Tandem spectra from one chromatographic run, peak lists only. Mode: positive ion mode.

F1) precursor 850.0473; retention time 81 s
20-100%: 808.0048	809.0046 | 5-20%: 850.0516	228.9076	675.9755	210.9189	810.0114	583.9755	155.9808 | 0-5%: 563.9695

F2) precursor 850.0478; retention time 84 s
20-100%: 808.0029 | 5-20%: 245.9363	809.0101	850.0435	675.9720 | 0-5%: 563.9617	695.9990

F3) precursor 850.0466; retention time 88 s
20-100%: 808.0004	809.0104 | 5-20%: 850.0459	227.9275	246.9231	245.9353	675.9647 | 0-5%: 299.9267	558.5848	471.9586	810.0004	131.9876	228.9245	694.0026	371.3055

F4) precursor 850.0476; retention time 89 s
20-100%: 808.0004 | 5-20%: 809.0051	245.9345	675.9836	850.0471	250.9162	339.9386	299.9285	246.9210	234.9635	249.9000	810.0172 | 0-5%: 326.8162	197.0764	227.9225	254.9679	523.9567	359.9795

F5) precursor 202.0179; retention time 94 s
20-100%: 113.9638	118.9426	159.9674	84.9584	141.9600	128.9407	130.0868 | 5-20%: 86.0949	97.9669	115.9762	149.9842	158.1137	90.9489	150.0323	127.9929	136.9542	202.0182	116.9440	159.0276	178.9855	132.9694	163.0270	184.9676	128.9854	98.9745	162.9752

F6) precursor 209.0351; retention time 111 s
20-100%: 149.0603	105.0329 | 5-20%: 84.9599	162.9636	163.0291	179.9749	173.0331	109.0669	139.1117	152.0659	86.0917	145.0206	181.0276	193.0073	99.0018	190.9669	144.9613	108.0421	154.0426	118.9439	126.9478	155.9773	167.0303	166.9798	126.9867	148.0388	182.0443	173.1348

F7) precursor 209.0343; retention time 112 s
20-100%: 149.0603	105.0341	181.0379	114.0931	174.9928	100.9683	149.0208	152.9577	156.0195	154.0211 | 5-20%: 163.0206	121.0789	85.0212	136.0312	181.0633	119.0041	145.0118	184.9955	151.1167	144.9590	172.0304	181.9481	116.9660	77.0762	84.9585	123.1137	146.9975	182.0229

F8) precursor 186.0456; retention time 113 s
20-100%: 84.9602	163.9497 | 5-20%: 149.0136	179.9934	145.0177	115.9632	161.9885	107.0839	117.9672	102.9535	109.1012	114.9625	181.9547	97.9680	132.9713	173.9791	118.9668	145.1045	116.9824	169.9895	113.9620	131.9666 | 0-5%: 126.9871

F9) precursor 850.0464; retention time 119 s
20-100%: 808.0045	675.9761	809.0046 | 5-20%: 245.9357	212.9191	233.0767	299.9319	228.9154	248.9148	227.8993	132.9967	266.9400 | 0-5%: 227.9273	236.9616	304.9330	371.8726	319.9411	850.0555	244.9407	462.1765	182.9670	693.9692

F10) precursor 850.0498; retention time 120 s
20-100%: 808.0065	809.0021 | 5-20%: 675.9869	563.9686	246.9200	850.0485	245.9362	807.9254	227.9330	299.9286	175.9864	225.9305	543.9463	164.9612	655.9667	276.9723	319.9313 | 0-5%: 115.8825	578.8829	580.5342	183.9590	543.3680	236.0285	205.9302	244.9169

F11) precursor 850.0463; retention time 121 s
20-100%: 807.9999 | 5-20%: 808.9950	228.9116	675.9895	299.9297	248.9185	850.0423	155.9836 | 0-5%: 227.9234	809.9974	212.9154	451.9542

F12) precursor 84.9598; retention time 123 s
20-100%: 84.9599 | 5-20%: 84.0372 | 0-5%: 85.0825

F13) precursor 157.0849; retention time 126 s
20-100%: 157.0840 | 5-20%: 129.0279	93.0167	106.9859	79.0541	132.9781	100.0711	127.9398 | 0-5%: 114.9446

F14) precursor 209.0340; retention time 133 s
20-100%: 149.0622	84.9596	105.0335 | 5-20%: 145.0215	125.9888	133.0199	163.9485	95.0493	136.0807	98.9997	84.0430	162.9737	181.0529	190.9677	100.9324	161.9582	191.9736	158.9615	163.0222	101.9348	190.9059	199.0524	179.9732	146.9975	150.0884	151.0335	143.9639	181.0429

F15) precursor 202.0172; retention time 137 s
20-100%: 136.9545	159.9663	97.9696	141.9587	118.9440	84.9613	179.0249	131.9773	178.9702 | 5-20%: 113.9653	142.0238	90.9457	177.9804	187.0604	185.0465	111.0212	87.0419	100.9321	104.0698	97.9310	141.9392	160.9806	128.9835	139.1144	154.9587	130.9793	132.9693	161.0105

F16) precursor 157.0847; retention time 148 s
20-100%: 157.0835 | 5-20%: 106.9928	141.0495	95.0845	116.9812	120.0288	97.1015	132.9588	78.9867	120.9777	130.0643	146.9597	105.0441	139.0428	95.0488	145.9862

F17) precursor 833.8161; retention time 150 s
20-100%: 138.0553	204.0886	126.0553	127.0393	139.0611	168.0647	568.4075	691.2570 | 5-20%: 186.0810	94.0692	742.2402	215.9277	221.1218	284.0142	267.0050	244.0907	227.9291	505.0993	350.1463	366.1275	274.0893	336.9330	520.0657	640.5550	187.0852	324.9271	286.7627	350.9202

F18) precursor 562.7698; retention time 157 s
20-100%: 138.0566	126.0555	204.0848	168.0683	186.0738	144.0656	84.0799	222.1011	98.0606	300.1536	195.1160	116.0739	171.0847	355.0282 | 5-20%: 188.0785	125.0166	263.1141	231.0685	309.0960	340.2058	114.0003	316.1533	250.1354	323.0393	333.0416	151.1230	173.0906	159.1129

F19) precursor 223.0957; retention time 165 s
20-100%: 223.0956 | 5-20%: 93.0691	127.0762	169.0863	136.1120	135.0497	187.1024	178.1253	143.0337	169.1219	176.0423	202.0723	113.0364	119.0041	207.1519	139.0509 | 0-5%: 122.0582	132.0786	133.1034	207.0699	141.0898	125.0348	141.9530	154.9992	183.1407	112.0474	121.0659	141.0710

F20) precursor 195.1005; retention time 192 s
20-100%: 195.1031	153.0896	81.0708 | 5-20%: 146.0634	167.0279	132.9647	163.0699	182.0698	157.0280	133.1054	135.0460	101.0599	138.0520	155.1103	159.1135	137.0989	151.0811	179.0851	179.1138	149.0118	126.0467	135.1219	159.0443	166.0589	174.0647	105.0316	109.0277	161.1378

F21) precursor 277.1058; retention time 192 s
20-100%: 277.1071 | 5-20%: 235.0939 | 0-5%: 275.2022	197.0099	149.0573	232.2078	175.0803	259.0274	109.1016	191.0965	201.0986	164.0716	247.0840	156.0129	204.0383	205.0878	148.0868	174.0619	187.1381	121.1014	145.1009	185.0552	205.1623	103.0520	193.0377	124.0816	181.0455	205.1257

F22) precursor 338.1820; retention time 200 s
20-100%: 85.0271	162.1083	96.0435	296.1628	306.6653	233.0902	256.1609	148.0859	298.1896	83.0861	143.1079	306.1710	321.1691	99.0816	259.0689	119.0877	200.0336	261.1929	229.1088	303.1628	221.0807	147.0834	257.1919	263.1616	149.0596	86.0970	121.1012	189.1687

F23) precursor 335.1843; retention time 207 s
20-100%: 335.1843 | 5-20%: 333.2042	132.1042	165.0221	333.1610	176.0787	319.1794	99.0457 | 0-5%: 128.9857	169.1063	202.1602	112.0880	136.0800	195.1341	111.0852	121.1061	162.0848	228.0204	81.0719	91.0537	149.0133	257.0577	225.0163	86.0966	152.0588	95.0488	97.0305	172.1330

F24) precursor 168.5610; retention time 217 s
20-100%: 105.0339	77.0393	157.0512	166.0620 | 5-20%: 131.0052	114.0463	83.0624	117.0004	156.0698	123.0434	128.9835	143.9951	149.0063	151.0287	111.0430	133.0177	109.0268	112.9901	146.9730	84.9617 | 0-5%: 115.0035

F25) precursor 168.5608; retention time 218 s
20-100%: 105.0339	77.0390 | 5-20%: 125.0946	157.0438	133.0159	128.0671	112.9906	126.0352	108.9957	111.0686	123.1145	106.0378	125.0595	100.9701	104.9962	108.0882	165.0014	149.0900	95.0489	100.9904	130.9778	127.0781 | 0-5%: 119.0876

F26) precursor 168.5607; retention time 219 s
20-100%: 105.0352	112.9938	109.0672	166.0620	111.0439 | 5-20%: 113.0576	152.0435	158.0575	97.0670	157.0525	119.0852	125.0655	151.1468	151.0819	127.0784	84.9595	100.9920	115.0071	133.0174	149.0130	85.9654 | 0-5%: 158.1188

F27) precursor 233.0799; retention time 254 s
20-100%: 233.0822	163.0318 | 5-20%: 145.0404	125.0960	155.0414	105.0308	172.0931	99.0787	206.0704	136.0853	182.1283	170.0963	218.0295	203.1289	215.0637	211.0124

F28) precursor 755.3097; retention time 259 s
20-100%: 755.3108	299.1425	225.1047	241.1335	253.1642 | 5-20%: 240.1310	257.1302	169.1053	239.1176	475.1707	153.0723	300.1435	147.0817	752.3108	145.1015	409.1623	695.2822	212.1302	165.0749	455.2106	284.1163	696.2831	753.4625	145.0743	181.0990	271.1486	352.2226	160.0853

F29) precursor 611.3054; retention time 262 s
20-100%: 611.3035 | 5-20%: 511.2097	157.0892	147.0740	414.2578	339.2145	493.1989	105.0703	315.1556	604.8250	609.3287	154.9330	163.0631	227.1313	136.9208	395.2260	450.1674	446.2347	181.0949	415.6921	449.2572	603.3628	413.2339 | 0-5%: 143.0877	182.9945	216.0852	183.1156	119.0507

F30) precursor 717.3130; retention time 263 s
20-100%: 299.1414	431.1837 | 5-20%: 300.1432	271.1458	211.1234	225.1019	239.1181	212.1271 | 0-5%: 241.1359	432.1883

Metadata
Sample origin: Homo sapiens
Acquired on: maXis
Material: stool
Cesarean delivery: No
Treatment: antibiotic use: <1 week
Extract: 90% ethanol
Clinical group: rotavirus vaccine responder
Title: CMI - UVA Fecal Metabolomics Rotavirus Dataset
